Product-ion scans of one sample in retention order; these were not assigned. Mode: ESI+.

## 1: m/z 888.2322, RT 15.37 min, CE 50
414.7782 100

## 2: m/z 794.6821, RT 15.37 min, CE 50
91.4558 63
110.0712 100
154.6763 98
164.4560 61
169.9417 69
228.4357 95

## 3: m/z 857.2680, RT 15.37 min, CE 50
772.6481 100

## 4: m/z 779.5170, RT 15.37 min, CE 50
1167.8438 88
5323.0576 100

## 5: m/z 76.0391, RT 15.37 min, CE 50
41.9807 100
42.1299 79
43.6578 93
46.3253 83
76.0390 99

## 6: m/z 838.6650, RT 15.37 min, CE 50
110.0714 100
120.0807 52
129.1029 39
148.0420 38
366.9924 39
374.4466 39

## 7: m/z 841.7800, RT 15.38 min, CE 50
467.1875 49
553.3117 73
654.3593 100
655.3583 63
693.3900 49
767.4444 93
768.4451 86
772.4249 53
772.9240 38
820.4803 46

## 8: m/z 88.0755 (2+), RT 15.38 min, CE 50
43.0178 14
43.0543 12
49.6953 9
70.0650 52
88.0754 100
110.0223 8

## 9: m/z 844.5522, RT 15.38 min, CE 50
617.1496 100
767.4421 93

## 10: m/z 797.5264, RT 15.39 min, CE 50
467.1876 37
538.2227 45
637.3250 39
654.3598 77
655.3614 53
709.3691 39
749.4446 40
767.4413 100
768.4362 37
794.0054 40

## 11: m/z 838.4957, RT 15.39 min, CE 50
110.0713 100
120.0806 44
129.1020 44
175.1190 37
260.8071 33
273.7305 36
308.7063 36
644.4883 39
657.5794 49

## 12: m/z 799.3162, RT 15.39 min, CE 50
482.4618 68
713.2804 86
767.4411 89
796.9643 100

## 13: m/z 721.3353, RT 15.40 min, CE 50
470.4094 74
502.2161 79
506.5934 72
509.8061 81
519.1160 86
532.8510 76
616.0125 73
677.2141 84
687.2361 84
706.8834 100

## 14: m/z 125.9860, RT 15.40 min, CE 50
40.0011 33
49.0506 30
54.9821 29
59.0013 26
81.9775 30
84.9595 49
108.0444 100

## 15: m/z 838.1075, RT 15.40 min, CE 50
107.9153 42
110.0712 100
142.9989 40
151.9928 39

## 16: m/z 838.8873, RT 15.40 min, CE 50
110.0710 100
120.0807 60
129.1032 39
132.8261 30
346.0032 37
763.1760 39
833.0551 34

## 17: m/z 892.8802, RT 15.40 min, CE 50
742.4034 100
749.4254 76
767.4403 86
857.4380 87
858.4301 80
878.4567 80

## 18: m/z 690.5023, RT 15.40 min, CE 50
86.0967 80
102.8971 69
110.0709 100
135.1348 73
413.6968 76
490.3687 83

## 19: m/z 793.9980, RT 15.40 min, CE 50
103.1565 52
214.0250 56
228.4227 100
614.5839 60

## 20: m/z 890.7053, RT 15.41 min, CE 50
467.1891 24
553.3116 39
654.3561 100
693.3834 25
767.4452 98
768.4462 43
772.4240 29
772.9266 24
820.4712 29
866.5023 33

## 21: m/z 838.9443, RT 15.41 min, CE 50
110.0712 100
174.8201 28
324.9756 27
325.1510 26
375.0703 26
458.1764 31

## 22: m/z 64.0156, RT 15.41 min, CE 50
48.6302 100
50.9482 96
53.9394 100
61.6826 93

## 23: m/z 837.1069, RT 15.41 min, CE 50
110.0713 100
112.9080 49
120.0805 58
129.1024 70
649.1115 45

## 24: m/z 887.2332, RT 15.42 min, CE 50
110.0715 100
120.0812 29
129.1024 41
567.4807 28

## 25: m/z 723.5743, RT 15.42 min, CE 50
512.5139 100

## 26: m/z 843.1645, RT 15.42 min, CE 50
654.3564 100
767.4407 81

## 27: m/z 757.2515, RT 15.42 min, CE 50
428.2507 28
538.2181 34
638.3093 30
654.3616 100
693.3990 48
729.4008 32

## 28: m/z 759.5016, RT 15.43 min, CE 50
654.3483 100

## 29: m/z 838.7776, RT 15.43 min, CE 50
426.0568 85
426.7236 84
463.6513 83
521.0555 96
532.4950 89
690.3936 86
703.7138 100
731.8155 86
809.5994 81
812.4604 94

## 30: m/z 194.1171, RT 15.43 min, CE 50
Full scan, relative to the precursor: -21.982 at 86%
58.0651 24
61.0162 10
107.0489 21
135.0436 100
194.1170 50

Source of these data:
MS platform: Thermo Orbitrap Exploris 240
Run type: pooled QC
This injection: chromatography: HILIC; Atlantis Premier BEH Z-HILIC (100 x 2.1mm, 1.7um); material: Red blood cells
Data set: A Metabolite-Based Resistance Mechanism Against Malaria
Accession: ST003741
